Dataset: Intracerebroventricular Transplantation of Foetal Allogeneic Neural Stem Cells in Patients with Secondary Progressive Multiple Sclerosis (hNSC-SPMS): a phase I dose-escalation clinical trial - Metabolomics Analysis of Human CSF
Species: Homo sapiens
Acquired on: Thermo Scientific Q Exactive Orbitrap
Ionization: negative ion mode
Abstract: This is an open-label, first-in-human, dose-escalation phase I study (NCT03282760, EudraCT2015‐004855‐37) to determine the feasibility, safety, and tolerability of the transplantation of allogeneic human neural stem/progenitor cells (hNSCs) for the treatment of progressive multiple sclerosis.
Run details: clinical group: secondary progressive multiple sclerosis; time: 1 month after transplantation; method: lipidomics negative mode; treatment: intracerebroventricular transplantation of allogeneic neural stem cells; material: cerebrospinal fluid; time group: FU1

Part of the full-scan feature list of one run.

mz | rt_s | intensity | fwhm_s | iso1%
230.0934 | 41 | 9.7e3 | 12 | -
279.1465 | 42 | 1.2e4 | 37 | -
282.1825 | 42 | 1.0e4 | 8 | -
253.1197 | 42 | 9.8e3 | 19 | -
272.1513 | 42 | 9.2e3 | 13 | -
189.9789 | 42 | 8.6e3 | 5 | -
140.0706 | 42 | 7.4e4 | 46 | -
145.0760 | 42 | 1.7e4 | 59 | -
244.1093 | 42 | 1.4e4 | 35 | -
151.0696 | 42 | 1.0e4 | 23 | -
300.1469 | 42 | 8.3e3 | 4 | -
219.0884 | 43 | 1.2e4 | 29 | -
208.0974 | 43 | 9.5e3 | 3 | -
189.0663 | 43 | 8.9e3 | 3 | -
161.8932 | 43 | 3.5e4 | 42 | -
157.0510 | 43 | 2.2e4 | 44 | -
177.0855 | 43 | 8.2e3 | 3 | -
203.9469 | 43 | 8.0e3 | 6 | -
218.1294 | 44 | 1.8e4 | 43 | -
147.0666 | 44 | 1.6e4 | 43 | -
214.1084 | 44 | 9.0e3 | 7 | -
169.0861 | 44 | 8.3e3 | 9 | -
293.1623 | 44 | 1.2e4 | 36 | -
170.0716 | 44 | 9.7e3 | 20 | -
186.0776 | 44 | 9.5e3 | 17 | -
225.1354 | 44 | 8.0e3 | 4 | -
256.1203 | 44 | 1.5e4 | 34 | -
131.0353 | 44 | 1.3e4 | 37 | -
262.1199 | 44 | 1.3e4 | 31 | -
172.0508 | 44 | 9.2e3 | 6 | -
246.9394 | 44 | 8.1e3 | 3 | -
200.0929 | 44 | 8.0e3 | 7 | -
320.1982 | 45 | 1.1e4 | 23 | -
201.1240 | 45 | 8.9e3 | 5 | -
183.0667 | 45 | 8.6e3 | 11 | -
447.0826 | 45 | 7.8e3 | 6 | -
158.8922 | 45 | 3.1e4 | 43 | -
158.0352 | 45 | 9.3e3 | 4 | -
257.2397 | 45 | 8.9e3 | 5 | -
221.0667 | 45 | 7.6e3 | 3 | -
293.1760 | 45 | 7.3e3 | 3 | -
164.8946 | 46 | 3.6e4 | 47 | -
209.1041 | 46 | 1.1e4 | 21 | -
291.1830 | 46 | 7.3e3 | 3 | -
162.8925 | 46 | 8.1e4 | 45 | -
180.0771 | 46 | 2.6e4 | 44 | -
134.0712 | 46 | 1.1e4 | 41 | -
191.1184 | 46 | 1.0e4 | 26 | -
213.0778 | 46 | 8.2e3 | 6 | -
210.1243 | 47 | 3.7e4 | 84 | -
270.1463 | 47 | 1.9e4 | 40 | -
138.0742 | 47 | 1.0e4 | 12 | -
190.0616 | 47 | 9.6e3 | 7 | -
192.9581 | 47 | 9.3e3 | 17 | -
230.1300 | 47 | 1.1e4 | 22 | -
161.0823 | 47 | 1.1e4 | 25 | -
215.1398 | 47 | 1.0e4 | 14 | -
246.1356 | 47 | 9.2e3 | 25 | -
307.1778 | 47 | 9.1e3 | 5 | -
201.1028 | 47 | 7.8e3 | 3 | -
470.9956 | 47 | 7.7e3 | 2 | -
341.2083 | 47 | 7.0e3 | 3 | -
164.0820 | 47 | 1.0e5 | 48 | -
127.0865 | 47 | 4.3e4 | 49 | -
171.0668 | 47 | 2.8e4 | 41 | -
219.1248 | 47 | 2.4e4 | 47 | -
226.1195 | 47 | 1.7e4 | 39 | -
308.1981 | 47 | 9.1e3 | 5 | -
208.0975 | 47 | 8.5e3 | 7 | -
466.1120 | 47 | 7.9e3 | 5 | -
149.0597 | 47 | 7.4e3 | 7 | -
260.1161 | 47 | 6.9e3 | 4 | -
150.0663 | 48 | 1.1e5 | 46 | -
132.0556 | 48 | 3.7e4 | 46 | -
174.0664 | 48 | 3.3e4 | 56 | -
135.0552 | 48 | 2.9e4 | 57 | -
136.0505 | 48 | 1.8e4 | 43 | -
251.1151 | 48 | 9.5e3 | 8 | -
146.0237 | 48 | 9.3e3 | 4 | -
237.8711 | 48 | 7.9e3 | 8 | -
298.1772 | 48 | 7.6e3 | 2 | -
172.0616 | 48 | 6.7e3 | 3 | -
133.0759 | 48 | 9.0e3 | 12 | -
226.1559 | 49 | 1.1e4 | 21 | -
277.1308 | 49 | 9.6e3 | 8 | -
595.1212 | 49 | 9.0e3 | 17 | -
237.0438 | 49 | 9.0e3 | 7 | -
160.8918 | 49 | 5.6e4 | 50 | -
281.2489 | 49 | 1.0e4 | 12 | -
172.0872 | 49 | 9.7e3 | 7 | -
247.1451 | 49 | 8.5e3 | 4 | -
323.0212 | 49 | 7.9e3 | 3 | -
172.0508 | 49 | 6.8e3 | 4 | -
190.0978 | 50 | 8.8e4 | 69 | -
159.0667 | 50 | 2.6e4 | 42 | -
274.1313 | 50 | 1.1e4 | 6 | -
319.1776 | 50 | 1.0e4 | 10 | -
324.1931 | 50 | 9.7e3 | 8 | -
150.0743 | 50 | 9.0e3 | 19 | -
222.0883 | 50 | 8.9e3 | 12 | -
316.1780 | 50 | 8.4e3 | 6 | -
128.0341 | 50 | 7.6e3 | 8 | -
571.1117 | 50 | 9.7e3 | 4 | -
203.0820 | 51 | 1.0e4 | 6 | -
301.0602 | 51 | 9.7e3 | 2 | -
231.1137 | 51 | 8.6e3 | 8 | -
159.8929 | 51 | 5.4e4 | 45 | -
152.9671 | 51 | 1.7e4 | 8 | -
224.1037 | 51 | 1.4e4 | 34 | -
169.0861 | 51 | 8.4e3 | 3 | -
212.1036 | 52 | 3.1e4 | 56 | -
204.9034 | 52 | 2.4e4 | 49 | -
204.9398 | 52 | 1.2e4 | 11 | -
221.0929 | 52 | 1.0e4 | 14 | -
200.9033 | 52 | 9.9e3 | 18 | -
327.1929 | 52 | 9.4e3 | 6 | -
285.1360 | 52 | 9.0e3 | 8 | -
255.1250 | 52 | 8.9e3 | 10 | -
264.9521 | 53 | 1.8e4 | 38 | -
204.0774 | 53 | 1.4e4 | 38 | -
318.9951 | 53 | 9.2e3 | 16 | -
149.0710 | 53 | 9.1e4 | 45 | -
236.1401 | 53 | 7.4e4 | 68 | -
222.1244 | 53 | 6.8e4 | 114 | -
192.1137 | 53 | 5.5e4 | 65 | -
165.0660 | 53 | 4.7e4 | 43 | -
177.0770 | 53 | 4.0e4 | 22 | -
182.0928 | 53 | 3.3e4 | 43 | -
125.0708 | 53 | 3.3e4 | 54 | -
131.0603 | 53 | 2.2e4 | 57 | -
195.0771 | 53 | 1.7e4 | 38 | -
217.0979 | 53 | 1.2e4 | 34 | -
194.1293 | 53 | 1.2e4 | 29 | -
207.0771 | 53 | 1.1e4 | 15 | -
303.1829 | 53 | 1.1e4 | 8 | -
298.1773 | 53 | 1.0e4 | 15 | -
229.1190 | 53 | 8.8e3 | 14 | -
133.0508 | 53 | 8.3e3 | 11 | -
213.0778 | 53 | 8.0e3 | 3 | -
374.0453 | 53 | 7.7e3 | 4 | -
190.0616 | 53 | 7.7e3 | 2 | -
223.1084 | 53 | 2.4e4 | 40 | -
198.1242 | 53 | 1.6e4 | 38 | -
302.1623 | 53 | 1.2e4 | 32 | -
299.1514 | 53 | 1.0e4 | 6 | -
154.1057 | 53 | 9.8e3 | 23 | -
307.1779 | 53 | 9.8e3 | 12 | -
210.0880 | 54 | 8.4e3 | 14 | -
301.1442 | 54 | 7.3e3 | 3 | -
249.1245 | 54 | 1.3e4 | 33 | -
238.8701 | 54 | 9.5e3 | 14 | -
466.1116 | 54 | 8.7e3 | 10 | -
244.1554 | 54 | 8.4e3 | 4 | -
225.1355 | 54 | 7.5e3 | 6 | -
281.1873 | 55 | 9.0e3 | 10 | -
398.9822 | 55 | 8.2e3 | 4 | -
291.1828 | 55 | 7.4e3 | 2 | -
372.0663 | 55 | 8.4e3 | 4 | -
293.1762 | 55 | 1.5e4 | 8 | -
142.0400 | 55 | 1.1e4 | 16 | -
203.9042 | 55 | 1.1e4 | 27 | -
281.2489 | 55 | 1.0e4 | 8 | -
249.1438 | 55 | 9.5e3 | 3 | -
182.1009 | 55 | 8.6e3 | 4 | -
218.1044 | 55 | 8.2e3 | 4 | -
198.9049 | 56 | 1.5e4 | 37 | -
183.1020 | 56 | 9.1e3 | 15 | -
189.0663 | 56 | 7.0e3 | 3 | -
232.1553 | 57 | 9.9e3 | 6 | -
177.9674 | 57 | 8.4e3 | 4 | -
130.0861 | 57 | 7.9e3 | 7 | -
257.2396 | 57 | 9.6e3 | 11 | -
234.8720 | 57 | 7.7e3 | 5 | -
223.1279 | 57 | 7.8e3 | 4 | -
203.0821 | 57 | 7.4e3 | 4 | -
229.1556 | 57 | 6.9e3 | 3 | -
163.0868 | 58 | 8.6e4 | 61 | -
237.0438 | 58 | 1.1e4 | 8 | -
288.1820 | 58 | 1.0e4 | 24 | -
188.0098 | 58 | 9.2e3 | 2 | -
313.1773 | 58 | 8.2e3 | 3 | -
230.0934 | 58 | 8.2e3 | 5 | -
126.9038 | 58 | 6.9e3 | 3 | -
133.0760 | 58 | 8.5e3 | 6 | -
366.0339 | 58 | 8.3e3 | 5 | -
316.1779 | 58 | 7.4e3 | 4 | -
151.0604 | 59 | 9.1e3 | 23 | -
237.8710 | 59 | 8.7e3 | 9 | -
436.2059 | 59 | 8.4e3 | 4 | -
155.0605 | 59 | 7.5e3 | 5 | -
341.2084 | 59 | 8.7e3 | 3 | -
195.1384 | 60 | 1.4e4 | 6 | -
226.1084 | 60 | 9.4e3 | 10 | -
238.8917 | 60 | 8.2e3 | 9 | -
255.0547 | 60 | 1.3e4 | 6 | -
201.1240 | 60 | 1.2e4 | 8 | -
191.1183 | 60 | 1.0e4 | 6 | -
508.1208 | 60 | 1.0e4 | 7 | -
213.0778 | 60 | 8.5e3 | 6 | -
239.1286 | 60 | 8.2e3 | 2 | -
